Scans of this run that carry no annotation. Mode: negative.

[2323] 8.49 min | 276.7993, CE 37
126.9051, 100; 276.7995, 87

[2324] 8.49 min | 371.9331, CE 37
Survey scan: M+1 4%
126.9052, 100

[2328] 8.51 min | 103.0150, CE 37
59.0137, 100; 61.6542, 3; 66.7173, 3; 78.2917, 4; 97.3587, 3;
99.3353, 4

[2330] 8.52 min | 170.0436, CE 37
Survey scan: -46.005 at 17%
102.0561, 100; 170.0471, 6

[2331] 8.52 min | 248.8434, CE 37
98.9489, 8; 112.9855, 100

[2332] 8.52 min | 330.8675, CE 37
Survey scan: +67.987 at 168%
67.2723, 5; 122.4753, 5; 126.9048, 100; 184.7875, 6; 194.8930, 39

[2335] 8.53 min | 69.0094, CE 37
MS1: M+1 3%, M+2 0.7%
51.0067, 4; 58.2740, 2; 61.9671, 2; 69.0095, 100

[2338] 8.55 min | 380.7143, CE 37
126.9051, 100; 380.7150, 13

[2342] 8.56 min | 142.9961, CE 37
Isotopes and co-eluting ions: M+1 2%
75.0087, 100; 116.0253, 20; 136.8670, 4

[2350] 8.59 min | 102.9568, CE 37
57.0343, 4; 59.0137, 100; 74.9619, 3

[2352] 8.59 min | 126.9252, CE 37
126.9051, 100; 127.0492, 1

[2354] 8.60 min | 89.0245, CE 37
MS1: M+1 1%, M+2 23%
68.1368, 7; 72.7087, 14; 72.7126, 7; 77.5405, 6; 79.3880, 7;
81.7403, 7; 89.0244, 100

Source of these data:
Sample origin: Mus musculus
Acquired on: Thermo Q Exactive Plus Orbitrap
Material: primary hepatocytes
Time: 60 min after glutamine
Genotype: GLS2 knockout
Treatment: 5 mM glutamine resupply after glutamine-free medium
Run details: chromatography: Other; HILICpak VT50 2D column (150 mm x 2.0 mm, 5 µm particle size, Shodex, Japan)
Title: GLS2KO vs WT mouse hepatocytes
